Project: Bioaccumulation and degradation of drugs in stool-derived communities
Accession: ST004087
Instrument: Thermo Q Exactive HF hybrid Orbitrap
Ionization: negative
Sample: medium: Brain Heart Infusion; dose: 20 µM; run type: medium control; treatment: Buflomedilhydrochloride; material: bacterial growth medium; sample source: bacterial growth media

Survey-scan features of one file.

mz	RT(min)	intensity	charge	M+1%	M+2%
180.066	2.72	2.1e5	-	-	-
334.108	2.72	1.5e5	-	-	-
288.120	2.73	9.0e5	-	-	-
811.423	2.73	7.3e5	1	42	-
385.137	2.73	6.0e5	1	18	-
607.214	2.73	4.6e5	-	-	-
569.294	2.73	4.2e5	-	-	-
366.131	2.73	4.1e5	-	-	-
383.167	2.73	3.6e5	-	-	-
557.222	2.73	2.1e5	-	-	-
357.178	2.73	2.1e5	-	-	-
448.241	2.73	1.6e5	-	-	-
141.103	2.73	1.4e5	-	-	-
132.066	2.73	1.4e5	-	-	-
401.131	2.73	1.3e5	-	-	-
489.203	2.74	9.5e5	1	28	-
456.211	2.74	3.3e5	-	-	-
866.392	2.74	3.2e5	-	-	-
660.312	2.74	3.0e5	1	46	-
321.049	2.74	2.7e5	-	-	-
470.190	2.74	2.0e5	-	-	-
415.147	2.74	1.9e5	-	-	-
264.073	2.74	1.8e5	-	-	-
494.200	2.74	1.7e5	-	-	-
420.199	2.74	1.7e5	-	-	-
426.065	2.74	1.6e5	-	-	-
543.279	2.74	1.2e6	1	26	-
333.150	2.74	6.2e5	-	-	-
422.178	2.74	6.2e5	-	-	-
371.121	2.74	5.3e5	-	-	-
478.191	2.74	3.5e5	-	-	-
410.106	2.74	3.3e5	-	-	-
336.121	2.74	3.2e5	-	-	-
330.094	2.74	2.8e5	-	-	-
295.006	2.74	2.0e5	-	-	-
526.252	2.74	1.5e5	-	-	-
530.247	2.74	1.3e5	-	-	-
383.059	2.74	1.3e5	-	-	-
308.125	2.75	8.6e5	-	-	-
317.098	2.75	7.6e5	-	-	-
374.118	2.75	4.7e5	-	-	-
296.102	2.75	3.6e5	-	-	-
241.131	2.75	3.6e5	-	-	-
359.194	2.75	3.3e5	-	-	-
445.194	2.75	3.1e5	-	-	-
476.215	2.75	3.0e5	-	-	-
160.061	2.75	2.8e5	-	-	-
216.099	2.75	2.8e5	-	-	-
541.263	2.75	2.6e5	-	-	-
566.752	2.75	2.5e5	2	48	-
386.059	2.75	2.5e5	-	-	-
514.252	2.75	2.4e5	-	-	-
314.136	2.75	2.4e5	-	-	-
521.258	2.75	2.4e5	-	-	-
351.141	2.75	2.4e5	-	-	-
323.121	2.75	2.3e5	-	-	-
422.070	2.75	2.3e5	-	-	-
360.051	2.75	2.1e5	-	-	-
280.104	2.75	2.0e5	-	-	-
275.125	2.75	2.0e5	-	-	-
213.088	2.75	1.6e5	-	-	-
165.080	2.75	1.3e5	-	-	-
210.088	2.76	9.8e5	-	-	-
560.258	2.76	4.6e5	1	28	-
361.173	2.76	3.2e5	-	-	-
632.205	2.76	2.5e5	-	-	-
197.012	2.76	2.4e5	-	-	-
657.322	2.76	2.1e5	-	-	-
261.100	2.76	2.1e5	-	-	-
377.086	2.76	2.0e5	-	-	-
355.235	2.76	1.9e5	-	-	-
404.104	2.76	1.6e5	-	-	-
252.018	2.76	1.4e5	-	-	-
405.199	2.76	1.3e5	-	-	-
209.066	2.77	1.2e6	-	-	-
685.319	2.77	7.0e5	2	77	-
341.109	2.77	4.2e5	-	-	-
357.251	2.77	3.2e5	-	-	-
507.157	2.77	2.0e5	-	-	-
324.120	2.77	1.9e5	-	-	-
343.235	2.77	1.8e5	-	-	-
343.126	2.77	1.4e5	-	-	-
476.236	2.77	1.3e5	-	-	-
284.137	2.77	1.1e6	-	-	-
746.357	2.77	5.1e5	1	48	-
270.121	2.77	4.6e5	-	-	-
444.210	2.77	3.4e5	-	-	-
506.273	2.77	3.0e5	-	-	-
325.017	2.77	2.5e5	-	-	-
716.348	2.77	2.5e5	-	-	-
583.201	2.77	2.3e5	-	-	-
307.115	2.77	2.2e5	-	-	-
420.235	2.77	1.9e5	-	-	-
366.215	2.77	1.8e5	-	-	-
224.023	2.78	7.9e5	-	-	-
251.079	2.78	5.0e5	-	-	-
166.034	2.78	4.9e5	-	-	-
430.194	2.78	3.7e5	-	-	-
385.257	2.78	3.4e5	-	-	-
224.077	2.78	2.8e5	-	-	-
645.311	2.78	1.9e5	-	-	-
473.153	2.78	1.8e5	-	-	-
379.087	2.78	1.5e5	-	-	-
459.172	2.78	1.3e5	-	-	-
229.083	2.79	1.4e6	1	8	-
428.215	2.79	6.9e5	-	-	-
572.115	2.79	4.9e5	-	-	-
407.168	2.79	4.6e5	1	38	-
320.173	2.79	4.2e5	-	-	-
338.184	2.79	3.9e5	-	-	-
500.237	2.79	3.5e5	1	25	-
691.236	2.79	2.7e5	-	-	-
444.174	2.79	2.3e5	-	-	-
278.088	2.79	1.8e5	-	-	-
339.087	2.79	1.5e5	-	-	-
343.162	2.79	1.4e5	-	-	-
381.153	2.79	1.3e5	-	-	-
319.134	2.79	1.3e5	-	-	-
201.088	2.79	1.3e6	-	-	-
504.148	2.79	1.2e6	1	20	-
517.214	2.79	1.1e6	1	27	-
387.189	2.79	8.0e5	-	-	-
188.104	2.79	5.4e5	-	-	-
431.178	2.79	4.7e5	-	-	-
263.071	2.79	4.2e5	-	-	-
513.232	2.79	3.1e5	-	-	-
406.183	2.79	2.4e5	-	-	-
353.183	2.79	2.2e5	-	-	-
264.109	2.79	2.1e5	-	-	-
446.190	2.79	1.6e5	-	-	-
292.167	2.80	1.3e6	1	16	-
499.253	2.80	1.1e6	1	22	-
253.131	2.80	9.8e5	-	-	-
290.136	2.80	9.3e5	-	-	-
180.981	2.80	4.6e5	-	-	-
287.136	2.80	3.4e5	-	-	-
216.051	2.80	3.3e5	-	-	-
549.088	2.80	2.9e5	-	-	-
327.168	2.80	2.8e5	-	-	-
303.083	2.80	2.6e5	-	-	-
101.071	2.80	2.4e5	-	-	-
362.143	2.80	2.3e5	-	-	-
331.178	2.80	1.7e5	-	-	-
379.136	2.80	1.4e5	-	-	-
74.024	2.81	1.3e6	-	-	-
373.173	2.81	1.2e6	-	-	-
392.114	2.81	8.9e5	-	-	-
429.199	2.81	5.1e5	-	-	-
72.008	2.81	5.1e5	-	-	-
180.077	2.81	2.7e5	-	-	-
295.094	2.81	2.6e5	-	-	-
317.147	2.81	2.3e5	-	-	-
435.236	2.81	2.1e5	-	-	-
325.053	2.81	1.8e5	-	-	-
403.149	2.81	8.0e5	-	-	-
238.987	2.81	7.1e5	-	-	-
546.735	2.81	5.2e5	-	-	-
586.285	2.81	4.7e5	-	-	-
85.028	2.81	4.5e5	-	-	-
604.248	2.81	4.1e5	-	-	-
399.054	2.81	3.1e5	-	-	-
211.001	2.81	2.2e5	-	-	-
306.083	2.81	1.9e5	-	-	-
357.226	2.81	1.7e5	-	-	-
146.543	2.82	7.3e5	-	-	-
145.550	2.82	6.4e5	-	-	-
191.036	2.82	5.8e5	-	-	-
195.992	2.82	5.5e5	-	-	-
246.109	2.82	5.3e5	-	-	-
383.115	2.82	5.0e5	-	-	-
279.018	2.82	4.8e5	-	-	-
111.019	2.82	4.7e5	-	-	-
95.024	2.82	4.6e5	-	-	-
345.050	2.82	3.6e5	-	-	-
132.042	2.82	3.0e5	-	-	-
191.764	2.82	3.0e5	-	-	-
365.157	2.82	2.9e5	-	-	-
405.071	2.82	2.7e5	-	-	-
335.146	2.82	2.5e5	-	-	-
300.120	2.82	1.5e5	-	-	-
288.120	2.83	1.4e6	-	-	-
138.984	2.83	1.3e6	-	-	-
147.042	2.83	1.2e6	-	-	-
245.971	2.83	1.1e6	-	-	-
87.008	2.83	9.5e5	-	-	-
315.081	2.83	7.3e5	-	-	-
183.970	2.83	7.3e5	-	-	-
293.099	2.83	7.0e5	-	-	-
374.169	2.83	6.3e5	-	-	-
129.019	2.83	6.1e5	-	-	-
629.310	2.83	4.6e5	-	-	-
297.086	2.83	4.2e5	-	-	-
182.996	2.83	4.1e5	-	-	-
393.994	2.83	3.7e5	-	-	-
94.994	2.83	3.6e5	-	-	-
201.981	2.83	3.5e5	-	-	-
419.131	2.83	3.1e5	-	-	-
676.308	2.83	3.1e5	-	-	-
244.022	2.83	3.0e5	-	-	-
446.168	2.83	2.5e5	-	-	-
286.974	2.83	2.1e5	-	-	-
88.987	2.83	2.0e5	-	-	-
266.088	2.83	1.9e5	-	-	-
206.057	2.83	1.8e5	-	-	-
531.245	2.83	1.4e5	-	-	-
239.077	2.83	1.4e6	-	-	-
280.104	2.83	1.0e6	-	-	-
417.163	2.83	1.0e6	-	-	-
345.142	2.83	5.2e5	-	-	-
602.196	2.83	4.7e5	-	-	-
443.080	2.83	3.4e5	-	-	-
112.011	2.83	3.3e5	-	-	-
502.216	2.83	3.3e5	-	-	-
260.039	2.83	3.2e5	-	-	-
289.068	2.83	2.9e5	-	-	-
220.082	2.83	2.6e5	-	-	-
205.976	2.83	2.5e5	-	-	-
474.221	2.83	2.1e5	-	-	-
404.187	2.83	2.1e5	-	-	-
173.093	2.83	2.0e5	-	-	-
365.120	2.83	2.0e5	-	-	-
261.109	2.83	1.9e5	-	-	-
104.932	2.83	1.3e5	-	-	-
237.062	2.83	1.3e5	-	-	-
174.088	2.84	1.1e6	-	-	-
389.168	2.84	6.1e5	-	-	-
361.102	2.84	5.3e5	-	-	-
456.210	2.84	5.2e5	-	-	-
324.168	2.84	4.2e5	-	-	-
337.126	2.84	3.7e5	-	-	-
459.137	2.84	2.9e5	-	-	-
191.003	2.84	2.8e5	-	-	-
299.136	2.84	2.5e5	-	-	-
347.157	2.84	2.0e5	-	-	-
532.227	2.84	1.7e5	-	-	-
393.152	2.85	8.9e5	-	-	-
343.210	2.85	8.2e5	-	-	-
308.099	2.85	5.9e5	-	-	-
202.083	2.85	5.8e5	-	-	-
416.179	2.85	2.2e5	-	-	-
711.406	2.85	2.1e5	-	-	-
523.325	2.86	1.2e6	1	26	-
276.120	2.86	6.2e5	-	-	-
171.006	2.86	5.8e5	-	-	-
293.049	2.86	5.4e5	-	-	-
193.035	2.86	4.4e5	-	-	-
215.032	2.86	2.9e5	-	-	-
190.035	2.86	2.4e5	-	-	-
343.235	2.86	2.2e5	-	-	-
289.123	2.86	1.8e5	-	-	-
313.152	2.86	1.4e5	-	-	-
355.136	2.86	1.4e5	-	-	-
149.008	2.86	1.3e5	-	-	-
210.991	2.86	1.2e6	-	-	-
315.204	2.86	8.2e5	-	-	-
559.199	2.86	5.6e5	-	-	-
511.098	2.86	5.6e5	-	-	-
701.275	2.86	4.0e5	-	-	-
415.231	2.86	3.8e5	-	-	-
173.926	2.86	3.8e5	-	-	-
329.220	2.86	3.8e5	-	-	-
385.173	2.86	3.7e5	-	-	-
537.168	2.86	3.5e5	-	-	-
473.163	2.86	3.3e5	-	-	-
235.076	2.86	3.1e5	-	-	-
504.231	2.86	2.3e5	-	-	-
688.174	2.86	1.5e5	-	-	-
622.220	2.86	1.4e5	-	-	-
159.077	2.86	1.3e5	-	-	-
589.210	2.87	1.4e6	-	-	-
341.109	2.87	1.3e6	1	19	-
377.086	2.87	1.2e6	1	13	31
545.184	2.87	1.1e6	1	24	-
729.232	2.87	9.0e5	-	-	-
547.227	2.87	7.1e5	2	55	-
722.301	2.87	5.8e5	1	36	-
96.778	2.87	4.8e5	-	-	-
459.045	2.87	4.7e5	1	26	-
250.093	2.87	4.3e5	-	-	-
513.123	2.87	3.8e5	-	-	-
96.780	2.87	3.8e5	-	-	-
166.965	2.87	3.8e5	-	-	-
431.104	2.87	3.5e5	-	-	-
674.264	2.87	3.5e5	-	-	-
475.131	2.87	3.1e5	-	-	-
601.212	2.87	3.0e5	-	-	-
600.299	2.87	3.0e5	-	-	-
533.136	2.87	2.9e5	-	-	-
401.168	2.87	2.6e5	-	-	-
311.038	2.87	2.5e5	-	-	-
320.146	2.87	2.1e5	-	-	-
521.173	2.87	2.0e5	-	-	-
358.173	2.87	2.0e5	-	-	-
532.189	2.87	2.0e5	-	-	-
304.145	2.87	1.7e5	-	-	-
557.258	2.87	1.5e5	-	-	-
403.184	2.88	1.2e6	-	-	-
558.216	2.88	9.5e5	-	-	-
354.178	2.88	5.6e5	1	21	-
598.285	2.88	4.5e5	1	29	-
419.179	2.88	3.6e5	-	-	-
414.200	2.88	3.5e5	-	-	-
373.192	2.88	3.3e5	-	-	-
167.997	2.88	3.2e5	-	-	-
122.072	2.88	2.1e5	-	-	-
373.221	2.88	2.0e5	-	-	-
166.062	2.88	1.8e5	-	-	-
665.146	2.88	1.6e5	-	-	-
490.216	2.88	1.3e5	-	-	-
433.194	2.88	8.4e5	1	15	-
228.064	2.88	6.6e5	-	-	-
276.139	2.88	2.8e5	-	-	-
396.189	2.88	2.3e5	-	-	-
395.131	2.88	2.0e5	-	-	-
422.178	2.88	1.9e5	-	-	-
168.042	2.88	1.6e5	-	-	-
267.072	2.88	1.4e5	-	-	-
116.071	2.89	9.1e5	-	-	-
304.115	2.89	6.0e5	-	-	-
178.072	2.89	5.7e5	-	-	-
544.226	2.89	4.6e5	-	-	-
460.205	2.89	4.1e5	1	19	-
473.091	2.89	3.8e5	-	-	-
329.147	2.89	3.7e5	-	-	-
447.173	2.89	2.3e5	-	-	-
348.141	2.89	2.2e5	-	-	-
487.216	2.89	2.1e5	-	-	-
289.937	2.89	1.9e5	-	-	-
375.152	2.89	1.8e5	-	-	-
382.173	2.89	1.8e5	-	-	-
420.235	2.89	1.7e5	-	-	-
453.211	2.89	1.7e5	-	-	-
273.121	2.89	1.6e5	-	-	-
253.131	2.90	7.8e5	-	-	-
345.214	2.90	7.6e5	-	-	-
246.109	2.90	7.1e5	-	-	-
329.194	2.90	2.5e5	-	-	-
400.232	2.90	2.0e5	-	-	-
386.241	2.90	1.6e5	-	-	-
87.008	2.90	1.1e6	-	-	-
115.003	2.90	1.1e6	-	-	-
173.009	2.90	9.6e5	-	-	-
161.056	2.90	9.4e5	-	-	-
114.019	2.90	6.6e5	-	-	-
677.338	2.90	4.4e5	-	-	-
537.063	2.90	4.0e5	-	-	-
191.763	2.90	3.3e5	-	-	-
190.279	2.90	3.2e5	-	-	-
133.027	2.90	3.1e5	-	-	-
301.044	2.90	2.8e5	-	-	-
336.168	2.90	2.5e5	-	-	-
543.243	2.90	2.5e5	-	-	-
236.023	2.90	2.5e5	-	-	-
421.006	2.90	2.3e5	-	-	-
483.294	2.91	1.2e6	1	18	-
89.023	2.91	1.0e6	-	-	-
202.083	2.91	7.1e5	-	-	-
308.162	2.91	6.3e5	-	-	-
257.126	2.91	4.5e5	-	-	-
373.066	2.91	4.5e5	-	-	-
581.271	2.91	4.4e5	-	-	-
185.056	2.91	3.9e5	-	-	-
371.157	2.91	3.5e5	-	-	-
355.103	2.91	3.3e5	-	-	-
543.690	2.91	2.1e5	-	-	-
140.011	2.91	1.8e5	-	-	-
390.900	2.92	1.4e6	-	-	-
322.045	2.92	1.1e6	-	-	-
196.950	2.92	1.0e6	-	-	-
303.131	2.92	7.4e5	-	-	-
342.143	2.92	6.1e5	-	-	-
420.022	2.92	4.7e5	-	-	-
264.147	2.92	4.4e5	-	-	-
301.188	2.92	3.9e5	-	-	-
257.114	2.92	3.4e5	-	-	-
331.055	2.92	3.2e5	-	-	-
559.238	2.92	3.1e5	-	-	-
358.066	2.92	2.8e5	-	-	-
112.936	2.92	2.5e5	-	-	-
314.905	2.92	2.3e5	-	-	-
376.136	2.92	2.3e5	-	-	-
310.152	2.92	2.3e5	-	-	-
401.216	2.92	2.2e5	-	-	-
412.882	2.92	1.8e5	-	-	-
443.191	2.92	1.7e5	-	-	-
103.039	2.92	1.4e5	-	-	-
158.925	2.92	4.5e5	-	-	-
164.956	2.92	3.1e5	-	-	-
401.108	2.92	3.0e5	-	-	-
216.928	2.92	2.8e5	-	-	-
204.015	2.92	2.2e5	-	-	-
443.632	2.92	2.0e5	-	-	-
197.895	2.92	1.9e5	-	-	-
97.238	2.92	1.8e5	-	-	-
178.884	2.92	1.8e5	-	-	-
332.110	2.92	1.7e5	-	-	-
124.040	2.92	1.5e5	-	-	-
96.701	2.92	1.3e5	-	-	-
210.962	2.93	4.2e5	-	-	-
460.028	2.93	4.1e5	-	-	-
